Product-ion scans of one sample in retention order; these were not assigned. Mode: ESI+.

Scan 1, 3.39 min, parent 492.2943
mz 89.0583 | h 71
mz 133.0853 | h 100
mz 166.0856 | h 13
mz 177.1144 | h 29
mz 193.0474 | h 32
mz 221.1389 | h 14
mz 254.1451 | h 12
mz 276.1475 | h 20
mz 475.2157 | h 14
mz 480.7963 | h 19
mz 481.2936 | h 13
mz 483.2775 | h 53
mz 483.7740 | h 45
mz 492.2922 | h 33

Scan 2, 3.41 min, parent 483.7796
mz 89.0580 | h 33
mz 111.0431 | h 28
mz 133.0872 | h 100
mz 133.1128 | h 36
mz 147.0627 | h 28
mz 160.0158 | h 29
mz 177.1086 | h 81
mz 197.1094 | h 27
mz 295.1738 | h 28
mz 327.1968 | h 37
mz 338.1760 | h 28
mz 426.2026 | h 26
mz 441.2625 | h 42
mz 473.2582 | h 27

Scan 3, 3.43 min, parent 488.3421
mz 93.0088 | h 34
mz 103.0367 | h 44
mz 133.0830 | h 35
mz 155.0927 | h 30
mz 161.1209 | h 34
mz 173.0932 | h 28
mz 177.1819 | h 33
mz 191.0910 | h 57
mz 191.1249 | h 71
mz 266.1518 | h 34
mz 279.1420 | h 34
mz 471.3105 | h 72
mz 486.3326 | h 41
mz 488.3463 | h 100

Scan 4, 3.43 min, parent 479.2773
mz 89.0584 | h 100
mz 133.0840 | h 35
mz 177.1445 | h 25
mz 187.0495 | h 24
mz 199.1217 | h 26
mz 221.1376 | h 33
mz 265.1627 | h 28
mz 273.1750 | h 27
mz 384.6938 | h 34
mz 389.1648 | h 25
mz 426.2541 | h 24
mz 441.2828 | h 26
mz 476.2839 | h 28
mz 477.2182 | h 38

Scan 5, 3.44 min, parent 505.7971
mz 89.0595 | h 25
mz 103.0360 | h 19
mz 113.0559 | h 9
mz 133.0848 | h 100
mz 176.1324 | h 9
mz 177.1109 | h 61
mz 178.1106 | h 14
mz 193.0473 | h 32
mz 210.1165 | h 18
mz 221.1378 | h 31
mz 265.1552 | h 10
mz 280.1786 | h 10
mz 451.7970 | h 10
mz 494.2992 | h 15

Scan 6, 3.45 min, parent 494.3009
mz 89.0578 | h 88
mz 124.0210 | h 28
mz 133.0823 | h 100
mz 155.0929 | h 31
mz 158.0716 | h 35
mz 177.1132 | h 98
mz 221.1422 | h 36
mz 223.1536 | h 50
mz 283.2239 | h 29
mz 352.2001 | h 34
mz 355.2313 | h 30
mz 392.2575 | h 26
mz 491.2104 | h 29
mz 494.3016 | h 54

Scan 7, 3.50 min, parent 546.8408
mz 89.0585 | h 36
mz 117.0890 | h 10
mz 133.0848 | h 100
mz 134.0906 | h 6
mz 155.1018 | h 8
mz 177.1126 | h 46
mz 219.1207 | h 7
mz 221.1372 | h 18
mz 230.1545 | h 7
mz 283.1759 | h 8
mz 353.2086 | h 10
mz 538.8390 | h 7
mz 545.2857 | h 19
mz 546.8412 | h 14

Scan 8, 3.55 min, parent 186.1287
mz 97.0443 | h 18
mz 97.1034 | h 17
mz 99.0593 | h 40
mz 123.1143 | h 20
mz 127.0926 | h 35
mz 139.1134 | h 17
mz 145.0969 | h 27
mz 151.0982 | h 17
mz 163.1123 | h 70
mz 163.9439 | h 14
mz 164.1201 | h 16
mz 168.1045 | h 13
mz 181.1169 | h 15
mz 186.1289 | h 100

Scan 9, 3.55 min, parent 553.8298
mz 89.0596 | h 27
mz 103.0361 | h 34
mz 133.0878 | h 43
mz 177.1088 | h 27
mz 206.1384 | h 35
mz 236.9614 | h 30
mz 253.1621 | h 33
mz 261.1268 | h 26
mz 454.3003 | h 28
mz 472.7621 | h 26
mz 546.8459 | h 26
mz 548.2924 | h 34
mz 549.6494 | h 43
mz 551.3033 | h 100

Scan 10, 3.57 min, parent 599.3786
mz 87.0425 | h 18
mz 89.0565 | h 38
mz 133.0849 | h 81
mz 177.1104 | h 67
mz 199.1218 | h 16
mz 210.1174 | h 19
mz 221.1349 | h 17
mz 265.1608 | h 19
mz 277.0907 | h 19
mz 590.8708 | h 82
mz 591.3670 | h 52
mz 591.8640 | h 30
mz 593.3380 | h 65
mz 599.3789 | h 100

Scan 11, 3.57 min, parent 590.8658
mz 89.0567 | h 17
mz 131.0694 | h 14
mz 133.0854 | h 83
mz 134.0865 | h 9
mz 166.0883 | h 10
mz 177.1110 | h 100
mz 199.1225 | h 13
mz 221.1380 | h 31
mz 270.0437 | h 8
mz 285.0718 | h 24
mz 309.1815 | h 8
mz 317.7045 | h 8
mz 447.1199 | h 11
mz 590.8609 | h 12

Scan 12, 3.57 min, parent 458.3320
mz 89.0575 | h 15
mz 103.0733 | h 17
mz 133.0839 | h 34
mz 134.0744 | h 13
mz 135.1209 | h 15
mz 147.1009 | h 30
mz 155.0980 | h 18
mz 161.1128 | h 35
mz 205.0978 | h 13
mz 205.1393 | h 14
mz 228.1404 | h 14
mz 411.2587 | h 13
mz 441.3059 | h 100
mz 442.3065 | h 40

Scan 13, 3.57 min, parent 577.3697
mz 103.0361 | h 34
mz 132.0981 | h 31
mz 133.0852 | h 100
mz 134.0870 | h 42
mz 177.1107 | h 34
mz 193.0457 | h 97
mz 228.1234 | h 29
mz 235.1144 | h 29
mz 237.0732 | h 46
mz 281.1007 | h 37
mz 286.0921 | h 29
mz 517.9058 | h 35
mz 568.9376 | h 31
mz 569.3348 | h 31

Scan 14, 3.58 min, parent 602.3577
mz 87.0431 | h 17
mz 89.0574 | h 32
mz 131.0677 | h 17
mz 133.0856 | h 71
mz 144.0783 | h 16
mz 177.1107 | h 91
mz 221.1374 | h 25
mz 590.8698 | h 28
mz 591.3655 | h 19
mz 593.3338 | h 23
mz 599.3802 | h 29
mz 599.8942 | h 18
mz 600.3806 | h 31
mz 602.3564 | h 100

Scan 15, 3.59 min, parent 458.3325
mz 101.0606 | h 16
mz 105.0961 | h 12
mz 115.0761 | h 11
mz 117.0973 | h 10
mz 175.1134 | h 10
mz 178.1154 | h 12
mz 190.1325 | h 15
mz 191.1246 | h 11
mz 224.0836 | h 13
mz 385.2469 | h 10
mz 428.7258 | h 11
mz 441.3063 | h 100
mz 442.2877 | h 13
mz 458.3287 | h 42

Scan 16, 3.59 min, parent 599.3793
mz 89.0583 | h 72
mz 133.0843 | h 77
mz 177.1102 | h 62
mz 185.1279 | h 47
mz 199.1206 | h 42
mz 200.1911 | h 44
mz 228.1293 | h 51
mz 411.2265 | h 47
mz 582.3658 | h 46
mz 590.8614 | h 61
mz 591.8678 | h 51
mz 592.3667 | h 43
mz 597.5510 | h 45
mz 599.3803 | h 100

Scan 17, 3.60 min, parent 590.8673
mz 89.0572 | h 26
mz 103.0351 | h 34
mz 131.0699 | h 26
mz 132.0738 | h 26
mz 133.0854 | h 100
mz 175.0948 | h 26
mz 177.1123 | h 38
mz 199.1197 | h 41
mz 205.1145 | h 24
mz 221.1371 | h 29
mz 274.1768 | h 23
mz 283.1790 | h 27
mz 589.0726 | h 23
mz 589.2989 | h 38

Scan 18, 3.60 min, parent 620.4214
mz 89.0596 | h 48
mz 133.0852 | h 100
mz 177.1117 | h 74
mz 193.0475 | h 36
mz 221.1389 | h 29
mz 254.1362 | h 22
mz 267.9404 | h 24
mz 317.7081 | h 27
mz 607.2864 | h 40
mz 612.8759 | h 66
mz 613.3805 | h 31
mz 613.8811 | h 24
mz 615.3596 | h 30
mz 620.4154 | h 55

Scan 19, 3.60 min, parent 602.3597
mz 89.0589 | h 63
mz 102.0657 | h 13
mz 107.0708 | h 16
mz 117.0882 | h 17
mz 124.0787 | h 16
mz 133.0837 | h 100
mz 175.0939 | h 18
mz 177.1121 | h 52
mz 191.0891 | h 13
mz 221.1416 | h 18
mz 265.1629 | h 24
mz 309.1968 | h 21
mz 371.2295 | h 22
mz 485.2932 | h 12

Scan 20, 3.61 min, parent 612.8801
mz 89.0557 | h 51
mz 102.0491 | h 33
mz 117.0889 | h 35
mz 133.0856 | h 95
mz 134.0878 | h 28
mz 177.1086 | h 97
mz 221.1387 | h 100
mz 265.1621 | h 63
mz 339.7162 | h 32
mz 371.2241 | h 37
mz 395.2357 | h 47
mz 610.1396 | h 33
mz 611.3300 | h 45
mz 612.8797 | h 45

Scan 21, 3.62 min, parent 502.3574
mz 118.1021 | h 22
mz 147.0993 | h 43
mz 161.1167 | h 25
mz 233.0725 | h 21
mz 277.2023 | h 20
mz 327.2456 | h 19
mz 474.2603 | h 21
mz 485.3306 | h 83
mz 486.3322 | h 46
mz 487.3413 | h 21
mz 495.7858 | h 24
mz 500.2991 | h 23
mz 500.3598 | h 29
mz 502.3551 | h 100

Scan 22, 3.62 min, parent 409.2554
mz 87.0590 | h 34
mz 89.0509 | h 41
mz 99.0710 | h 49
mz 103.0353 | h 71
mz 117.0513 | h 39
mz 127.0479 | h 37
mz 133.0827 | h 100
mz 155.0959 | h 48
mz 177.1100 | h 76
mz 311.1750 | h 39
mz 329.1768 | h 31
mz 385.2407 | h 39
mz 391.1440 | h 38
mz 393.2712 | h 34

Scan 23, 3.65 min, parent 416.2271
mz 85.0448 | h 25
mz 89.0593 | h 100
mz 133.0811 | h 61
mz 155.1031 | h 31
mz 212.1371 | h 38
mz 228.1161 | h 29
mz 261.1336 | h 24
mz 265.1611 | h 23
mz 291.1266 | h 32
mz 311.1995 | h 28
mz 356.9972 | h 34
mz 357.2083 | h 27
mz 383.2086 | h 27
mz 414.1687 | h 26

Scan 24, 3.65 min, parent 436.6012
mz 89.0567 | h 100
mz 124.0815 | h 16
mz 133.0857 | h 58
mz 133.1656 | h 14
mz 146.0919 | h 17
mz 162.1158 | h 16
mz 177.1114 | h 37
mz 221.1340 | h 28
mz 233.1205 | h 14
mz 244.1514 | h 14
mz 249.1234 | h 16
mz 283.1801 | h 14
mz 415.1316 | h 14
mz 434.2436 | h 15

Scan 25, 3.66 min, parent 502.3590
mz 103.0713 | h 25
mz 133.0847 | h 19
mz 147.0982 | h 15
mz 161.1134 | h 9
mz 221.1373 | h 10
mz 235.1539 | h 10
mz 249.1854 | h 10
mz 251.1404 | h 9
mz 335.1215 | h 14
mz 460.2588 | h 10
mz 485.3336 | h 48
mz 486.3400 | h 21
mz 499.7641 | h 10
mz 502.3609 | h 100

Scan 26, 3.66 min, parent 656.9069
mz 89.0570 | h 67
mz 133.0841 | h 100
mz 155.0991 | h 25
mz 175.1030 | h 26
mz 177.1105 | h 31
mz 214.1147 | h 20
mz 221.1357 | h 38
mz 232.1425 | h 25
mz 243.1445 | h 40
mz 392.6711 | h 20
mz 476.7877 | h 22
mz 503.3157 | h 20
mz 655.3624 | h 32
mz 656.9054 | h 50

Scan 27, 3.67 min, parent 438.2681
mz 103.0382 | h 18
mz 111.0688 | h 21
mz 131.0687 | h 22
mz 133.0853 | h 100
mz 173.0688 | h 24
mz 177.1090 | h 80
mz 188.1064 | h 19
mz 265.1635 | h 38
mz 349.1858 | h 23
mz 354.7784 | h 27
mz 371.2323 | h 21
mz 417.1341 | h 18
mz 429.7619 | h 23
mz 436.1970 | h 21

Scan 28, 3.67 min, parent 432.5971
mz 89.0577 | h 59
mz 90.0642 | h 25
mz 102.0639 | h 26
mz 124.0762 | h 25
mz 130.0841 | h 24
mz 133.0868 | h 100
mz 155.0952 | h 36
mz 168.0999 | h 24
mz 221.1372 | h 66
mz 228.1190 | h 60
mz 228.1759 | h 27
mz 300.1204 | h 27
mz 318.9325 | h 23
mz 385.4101 | h 24

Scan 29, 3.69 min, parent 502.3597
mz 89.0542 | h 30
mz 133.0845 | h 48
mz 141.0905 | h 24
mz 147.1046 | h 54
mz 177.1147 | h 33
mz 228.1206 | h 24
mz 258.1326 | h 25
mz 261.1222 | h 32
mz 262.0813 | h 29
mz 281.1940 | h 32
mz 485.3291 | h 100
mz 500.2209 | h 28
mz 500.3611 | h 29
mz 502.3652 | h 54

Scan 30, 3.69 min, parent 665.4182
mz 133.0832 | h 51
mz 185.1016 | h 34
mz 222.1342 | h 30
mz 237.0699 | h 29
mz 260.1049 | h 48
mz 328.1283 | h 34
mz 358.8817 | h 36
mz 369.1613 | h 42
mz 430.2028 | h 31
mz 452.2095 | h 29
mz 476.1978 | h 36
mz 529.2561 | h 35
mz 552.7644 | h 43
mz 622.0308 | h 100

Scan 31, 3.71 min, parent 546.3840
mz 133.0840 | h 26
mz 176.1373 | h 9
mz 235.1478 | h 13
mz 293.1978 | h 14
mz 413.2853 | h 9
mz 453.3114 | h 10
mz 486.2902 | h 8
mz 529.3542 | h 71
mz 529.4072 | h 9
mz 530.3224 | h 9
mz 530.3670 | h 18
mz 544.2732 | h 9
mz 544.3721 | h 23
mz 546.3862 | h 100

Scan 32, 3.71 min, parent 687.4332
mz 86.0945 | h 29
mz 89.0572 | h 55
mz 115.0730 | h 33
mz 133.0844 | h 100
mz 177.1136 | h 33
mz 199.1282 | h 36
mz 228.1264 | h 32
mz 239.1553 | h 35
mz 295.6935 | h 44
mz 318.0560 | h 24
mz 336.1753 | h 27
mz 375.2091 | h 32
mz 546.2895 | h 26
mz 687.4338 | h 38

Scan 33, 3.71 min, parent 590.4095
mz 117.0575 | h 16
mz 133.0873 | h 18
mz 145.0856 | h 18
mz 165.0840 | h 18
mz 205.1985 | h 17
mz 255.0878 | h 17
mz 303.1512 | h 17
mz 309.1859 | h 16
mz 412.7455 | h 16
mz 494.1880 | h 20
mz 552.2141 | h 17
mz 555.3297 | h 17
mz 573.3768 | h 22
mz 590.4138 | h 100

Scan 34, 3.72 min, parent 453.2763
mz 116.0924 | h 30
mz 124.0828 | h 72
mz 133.0847 | h 100
mz 154.1011 | h 40
mz 177.1086 | h 65
mz 179.1057 | h 29
mz 198.1403 | h 25
mz 207.1252 | h 51
mz 221.1301 | h 29
mz 232.1325 | h 40
mz 283.1860 | h 27
mz 316.2034 | h 28
mz 350.0170 | h 29
mz 418.1709 | h 26

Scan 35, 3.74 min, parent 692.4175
mz 124.0777 | h 46
mz 131.0750 | h 56
mz 133.0840 | h 100
mz 177.1084 | h 75
mz 187.0909 | h 48
mz 211.1645 | h 40
mz 228.1194 | h 68
mz 238.1254 | h 35
mz 239.1175 | h 42
mz 292.0941 | h 35
mz 302.6783 | h 52
mz 319.0438 | h 42
mz 461.2463 | h 35
mz 484.1235 | h 35

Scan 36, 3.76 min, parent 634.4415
mz 89.0585 | h 21
mz 177.1078 | h 15
mz 205.1397 | h 11
mz 221.1320 | h 16
mz 233.1522 | h 11
mz 272.1024 | h 12
mz 294.8675 | h 11
mz 319.2162 | h 14
mz 453.2974 | h 11
mz 485.2072 | h 12
mz 601.3108 | h 12
mz 617.4124 | h 20
mz 631.0049 | h 13
mz 634.4352 | h 100

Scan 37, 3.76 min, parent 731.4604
mz 133.0863 | h 100
mz 178.1137 | h 34
mz 201.0822 | h 35
mz 208.0682 | h 32
mz 235.1431 | h 47
mz 361.2044 | h 34
mz 435.3008 | h 46
mz 501.0665 | h 33
mz 513.2786 | h 44
mz 626.3825 | h 32
mz 675.8164 | h 34
mz 703.0579 | h 42
mz 727.7781 | h 54
mz 729.3157 | h 54

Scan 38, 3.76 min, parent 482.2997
mz 89.0670 | h 29
mz 133.0850 | h 100
mz 134.0936 | h 23
mz 163.0952 | h 28
mz 177.1129 | h 67
mz 181.0606 | h 23
mz 191.1009 | h 24
mz 221.1643 | h 24
mz 222.1525 | h 29
mz 283.1353 | h 36
mz 391.1842 | h 27
mz 446.6671 | h 27
mz 464.2114 | h 24
mz 480.3394 | h 38

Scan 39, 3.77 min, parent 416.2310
mz 141.0940 | h 34
mz 177.1402 | h 37
mz 191.1066 | h 100
mz 213.1675 | h 36
mz 216.0750 | h 30
mz 266.8368 | h 29
mz 277.0922 | h 29
mz 345.1765 | h 33
mz 346.1775 | h 28
mz 353.1936 | h 34
mz 363.1814 | h 40
mz 373.1986 | h 39
mz 373.2201 | h 40
mz 394.6867 | h 34

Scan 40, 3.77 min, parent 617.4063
mz 81.0333 | h 69
mz 89.0578 | h 100
mz 187.1062 | h 68
mz 237.0744 | h 69
mz 304.9154 | h 63
mz 376.2267 | h 79
mz 386.1220 | h 85
mz 410.2769 | h 77
mz 431.1584 | h 77
mz 496.9290 | h 66
mz 504.3015 | h 73
mz 545.9066 | h 78
mz 614.4449 | h 94
mz 615.0027 | h 83

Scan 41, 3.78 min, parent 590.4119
mz 89.0555 | h 18
mz 117.0562 | h 15
mz 125.0558 | h 14
mz 133.0832 | h 30
mz 177.1189 | h 15
mz 191.1278 | h 30
mz 205.1448 | h 27
mz 209.1360 | h 17
mz 254.1420 | h 15
mz 302.1762 | h 16
mz 369.1616 | h 16
mz 385.2690 | h 15
mz 588.3946 | h 18
mz 590.4116 | h 100

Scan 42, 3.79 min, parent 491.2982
mz 89.0571 | h 57
mz 133.0855 | h 100
mz 134.0814 | h 19
mz 135.0902 | h 20
mz 144.0766 | h 22
mz 146.0876 | h 18
mz 177.1094 | h 68
mz 185.1043 | h 17
mz 195.0970 | h 17
mz 232.1374 | h 22
mz 243.1444 | h 23
mz 370.1806 | h 18
mz 382.2174 | h 18
mz 489.2696 | h 17

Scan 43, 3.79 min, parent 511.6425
mz 87.0415 | h 13
mz 89.0584 | h 100
mz 103.0401 | h 10
mz 124.0781 | h 11
mz 133.0842 | h 93
mz 134.0892 | h 15
mz 155.1023 | h 13
mz 177.1109 | h 72
mz 215.1254 | h 39
mz 221.1347 | h 28
mz 232.1258 | h 12
mz 265.1676 | h 14
mz 353.2205 | h 13
mz 460.2846 | h 11

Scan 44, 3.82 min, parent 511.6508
mz 89.0591 | h 100
mz 133.0835 | h 70
mz 134.0859 | h 43
mz 144.0761 | h 35
mz 155.0979 | h 32
mz 177.1149 | h 62
mz 186.1082 | h 29
mz 200.1007 | h 34
mz 239.1242 | h 32
mz 255.1610 | h 28
mz 257.2072 | h 36
mz 309.1859 | h 27
mz 477.2450 | h 29
mz 508.5723 | h 34

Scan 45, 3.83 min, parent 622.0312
mz 179.1402 | h 4
mz 230.1478 | h 4
mz 232.1516 | h 4
mz 268.9834 | h 5
mz 285.9646 | h 4
mz 347.1403 | h 5
mz 353.9568 | h 4
mz 393.9897 | h 4
mz 413.9834 | h 12
mz 455.9716 | h 4
mz 540.0116 | h 9
mz 558.0247 | h 6
mz 620.4025 | h 5
mz 622.0280 | h 100

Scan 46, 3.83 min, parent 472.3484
mz 97.0650 | h 21
mz 103.0747 | h 35
mz 106.0542 | h 20
mz 146.0931 | h 25
mz 177.1155 | h 18
mz 219.1584 | h 25
mz 265.1535 | h 20
mz 272.1529 | h 18
mz 353.1746 | h 24
mz 394.6988 | h 20
mz 420.0895 | h 26
mz 455.3178 | h 100
mz 456.3232 | h 29
mz 472.3463 | h 73

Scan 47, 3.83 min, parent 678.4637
mz 116.0362 | h 21
mz 117.0898 | h 28
mz 130.0855 | h 20
mz 133.0838 | h 22
mz 143.0755 | h 20
mz 147.1029 | h 35
mz 243.1406 | h 20
mz 250.0779 | h 23
mz 257.1912 | h 22
mz 367.1537 | h 21
mz 551.3040 | h 21
mz 621.5230 | h 25
mz 661.4336 | h 27
mz 678.4596 | h 100

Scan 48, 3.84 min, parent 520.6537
mz 87.0448 | h 27
mz 113.0596 | h 32
mz 133.0848 | h 95
mz 175.0976 | h 33
mz 177.1093 | h 100
mz 188.1029 | h 22
mz 195.0935 | h 25
mz 199.1246 | h 26
mz 219.1389 | h 23
mz 221.1369 | h 93
mz 359.6703 | h 25
mz 415.2665 | h 23
mz 434.1707 | h 22
mz 441.2715 | h 25

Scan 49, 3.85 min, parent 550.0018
mz 87.0419 | h 13
mz 89.0587 | h 33
mz 102.0680 | h 12
mz 111.0700 | h 7
mz 124.0789 | h 10
mz 131.0712 | h 6
mz 133.0840 | h 100
mz 146.0931 | h 8
mz 155.0989 | h 9
mz 175.0948 | h 7
mz 177.1107 | h 53
mz 199.1211 | h 14
mz 221.1364 | h 32
mz 243.1511 | h 7

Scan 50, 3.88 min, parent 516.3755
mz 87.9249 | h 18
mz 102.1075 | h 23
mz 103.0396 | h 20
mz 133.0893 | h 23
mz 166.0900 | h 26
mz 177.1122 | h 37
mz 205.1575 | h 20
mz 297.1285 | h 25
mz 353.1861 | h 20
mz 477.0607 | h 26
mz 499.3480 | h 100
mz 500.3544 | h 28
mz 514.3542 | h 32
mz 516.3805 | h 58

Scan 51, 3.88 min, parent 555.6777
mz 89.0666 | h 20
mz 133.0864 | h 100
mz 144.0800 | h 20
mz 161.1214 | h 20
mz 175.1004 | h 23
mz 177.1061 | h 31
mz 188.1019 | h 25
mz 199.1208 | h 43
mz 230.0791 | h 18
mz 271.1248 | h 18
mz 441.2724 | h 19
mz 460.1041 | h 20
mz 525.2923 | h 20
mz 553.3507 | h 20

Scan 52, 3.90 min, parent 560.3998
mz 101.0958 | h 19
mz 131.0663 | h 27
mz 147.0692 | h 20
mz 161.1174 | h 35
mz 177.1090 | h 29
mz 221.1351 | h 21
mz 263.1541 | h 19
mz 291.8108 | h 21
mz 328.1375 | h 21
mz 503.2986 | h 19
mz 543.3714 | h 51
mz 544.3718 | h 25
mz 558.3854 | h 24
mz 560.4009 | h 100

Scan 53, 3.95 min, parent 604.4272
mz 87.0465 | h 15
mz 133.0808 | h 53
mz 147.0590 | h 16
mz 174.0698 | h 18
mz 179.1133 | h 14
mz 233.0796 | h 20
mz 303.1770 | h 14
mz 351.2643 | h 14
mz 385.1554 | h 12
mz 385.1972 | h 13
mz 493.6754 | h 16
mz 526.6865 | h 17
mz 587.4005 | h 50
mz 604.4270 | h 100

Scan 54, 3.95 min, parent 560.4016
mz 103.0753 | h 25
mz 117.0554 | h 31
mz 147.1015 | h 37
mz 161.1176 | h 27
mz 177.1100 | h 24
mz 191.1229 | h 30
mz 228.1172 | h 27
mz 265.1608 | h 29
mz 373.1957 | h 31
mz 513.3161 | h 25
mz 543.3580 | h 25
mz 544.3750 | h 25
mz 558.3895 | h 26
mz 560.4008 | h 100

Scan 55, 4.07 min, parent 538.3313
mz 89.0603 | h 20
mz 124.0795 | h 12
mz 133.0835 | h 100
mz 175.0943 | h 11
mz 177.1097 | h 45
mz 190.1183 | h 14
mz 195.1242 | h 8
mz 199.1180 | h 11
mz 201.1089 | h 11
mz 221.1318 | h 13
mz 309.1907 | h 9
mz 353.2249 | h 9
mz 438.3125 | h 8
mz 515.7714 | h 10

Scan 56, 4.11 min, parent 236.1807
mz 141.0985 | h 11
mz 171.1118 | h 100
mz 218.1518 | h 22
mz 226.2149 | h 20
mz 227.2136 | h 35

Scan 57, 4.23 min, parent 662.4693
mz 87.0399 | h 33
mz 89.0581 | h 72
mz 133.0872 | h 35
mz 134.0868 | h 24
mz 177.1107 | h 56
mz 194.1484 | h 26
mz 221.1445 | h 28
mz 232.1295 | h 24
mz 243.1485 | h 24
mz 309.6953 | h 27
mz 325.1216 | h 24
mz 659.3667 | h 31
mz 660.4502 | h 34
mz 662.4638 | h 100

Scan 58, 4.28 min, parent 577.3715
mz 89.0595 | h 18
mz 113.0570 | h 11
mz 133.0833 | h 100
mz 175.0950 | h 16
mz 177.1103 | h 30
mz 193.0428 | h 26
mz 237.0700 | h 11
mz 265.1712 | h 10
mz 299.1581 | h 51
mz 300.1639 | h 16
mz 317.1711 | h 17
mz 340.1882 | h 11
mz 359.2111 | h 10
mz 570.3145 | h 9

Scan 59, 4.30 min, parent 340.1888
mz 165.0842 | h 30
mz 173.1314 | h 28
mz 226.0985 | h 25
mz 226.1620 | h 42
mz 263.0405 | h 30
mz 275.2367 | h 29
mz 278.1773 | h 28
mz 299.1543 | h 100
mz 300.1624 | h 83
mz 303.1207 | h 43
mz 310.1626 | h 39
mz 317.1784 | h 36
mz 321.2096 | h 24
mz 340.1882 | h 76

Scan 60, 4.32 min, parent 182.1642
mz 113.9615 | h 25
mz 141.9599 | h 100
mz 145.9060 | h 12
mz 155.1408 | h 41
mz 159.9721 | h 33
mz 177.9575 | h 14

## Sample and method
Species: Homo sapiens
Instrument: maXis
Preparation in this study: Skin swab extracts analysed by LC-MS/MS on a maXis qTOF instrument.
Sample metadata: material: skin swab extract
Project: skin swabs
